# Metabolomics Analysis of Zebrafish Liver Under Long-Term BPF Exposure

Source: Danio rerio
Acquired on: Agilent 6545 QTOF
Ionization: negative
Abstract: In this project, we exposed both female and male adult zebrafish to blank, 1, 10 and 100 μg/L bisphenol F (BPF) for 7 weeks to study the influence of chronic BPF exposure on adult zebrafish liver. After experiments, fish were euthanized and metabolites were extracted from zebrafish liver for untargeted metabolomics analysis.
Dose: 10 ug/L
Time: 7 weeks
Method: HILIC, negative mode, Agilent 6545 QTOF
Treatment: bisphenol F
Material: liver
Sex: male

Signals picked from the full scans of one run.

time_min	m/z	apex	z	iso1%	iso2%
4.39	376.9	4.0e2	-	-	-
4.42	154.9	4.0e2	-	-	-
4.42	256.1	3.7e2	-	-	-
4.42	311.2	3.6e2	-	-	-
4.45	343.1	2.5e3	1	21	-
4.47	91.0	2.4e3	-	-	-
4.47	299.0	2.0e3	-	-	-
4.49	128.0	8.5e3	1	6	-
4.49	302.0	9.0e2	-	-	-
4.50	125.0	3.1e4	1	2	3
4.50	144.0	8.5e2	-	-	-
4.50	315.0	4.1e2	-	-	-
4.52	189.0	5.5e3	-	-	-
4.52	151.0	8.2e2	-	-	-
4.52	306.1	6.9e2	-	-	-
4.53	146.0	1.9e3	-	-	-
4.53	138.0	1.2e3	-	-	-
4.53	191.0	9.9e2	-	-	-
4.53	196.1	7.6e2	-	-	-
4.55	179.1	3.5e3	-	-	-
4.55	187.1	7.7e2	-	-	-
4.57	150.0	8.2e2	-	-	-
4.57	218.0	7.8e2	-	-	-
4.57	181.0	4.0e2	-	-	-
4.58	148.0	1.2e3	-	-	-
4.63	91.0	4.0e3	-	-	-
4.63	270.9	6.8e2	-	-	-
4.63	272.9	6.5e2	-	-	-
4.63	203.1	5.4e2	-	-	-
4.63	87.0	4.0e2	-	-	-
4.65	80.9	5.9e3	-	-	-
4.65	78.9	5.0e3	-	-	-
4.65	254.9	2.9e3	1	11	-
4.65	252.9	2.7e3	-	-	-
4.65	140.9	6.8e2	-	-	-
4.65	143.0	6.1e2	-	-	-
4.65	332.9	6.1e2	-	-	-
4.65	330.9	5.2e2	-	-	-
4.67	283.3	6.6e2	-	-	-
4.68	171.0	1.0e3	-	-	-
4.70	143.1	4.6e2	-	-	-
4.72	157.1	4.3e2	-	-	-
4.73	211.0	3.8e3	-	-	-
4.73	202.1	6.2e2	-	-	-
4.73	153.0	5.7e2	-	-	-
4.73	115.1	5.4e2	-	-	-
4.75	173.0	3.5e3	1	11	-
4.75	194.9	1.5e3	-	-	-
4.75	157.1	4.5e2	-	-	-
4.75	345.0	4.4e2	-	-	-
4.77	171.0	7.6e2	-	-	-
4.77	154.9	7.6e2	-	-	-
4.77	311.2	5.0e2	-	-	-
4.77	336.9	4.6e2	-	-	-
4.77	105.0	4.5e2	-	-	-
4.78	146.1	4.8e2	-	-	-
4.82	171.1	1.9e3	-	-	-
4.85	208.9	6.5e3	1	11	-
4.85	210.9	2.9e3	1	11	-
4.85	286.9	9.3e2	-	-	-
4.85	173.1	7.3e2	-	-	-
4.85	288.9	4.7e2	-	-	-
4.87	227.0	1.2e3	-	-	-
4.87	131.0	5.4e2	-	-	-
4.87	229.0	5.0e2	-	-	-
4.87	115.1	4.6e2	-	-	-
4.87	132.9	4.4e2	-	-	-
4.87	175.0	4.1e2	-	-	-
4.87	312.9	3.9e2	-	-	-
4.88	97.0	7.6e3	-	-	-
4.88	99.0	2.5e3	-	-	-
4.88	134.9	8.4e2	-	-	-
4.88	246.1	7.2e2	-	-	-
4.88	134.9	3.8e2	-	-	-
4.90	346.9	6.2e2	-	-	-
4.90	125.9	5.3e2	-	-	-
4.90	132.0	4.4e2	-	-	-
4.90	180.0	4.1e2	-	-	-
4.92	116.1	1.2e3	-	-	-
4.92	348.9	5.9e2	-	-	-
4.93	212.0	5.0e2	-	-	-
4.93	149.0	4.6e2	-	-	-
4.95	123.9	7.5e2	-	-	-
4.97	133.0	4.5e2	-	-	-
4.97	81.0	3.9e2	-	-	-
4.98	114.1	4.8e3	-	-	-
4.98	163.0	4.4e2	-	-	-
5.02	135.0	2.3e3	-	-	-
5.03	282.1	1.0e3	-	-	-
5.03	129.0	7.1e2	-	-	-
5.03	157.1	4.2e2	-	-	-
5.05	138.0	3.0e3	-	-	-
5.05	312.0	6.9e2	-	-	-
5.07	87.0	4.1e2	-	-	-
5.08	173.0	7.1e3	1	7	-
5.10	310.1	7.0e2	-	-	-
5.10	99.0	3.8e2	-	-	-
5.12	132.0	4.8e2	-	-	-
5.16	179.1	1.4e3	-	-	-
5.18	339.9	6.0e2	-	-	-
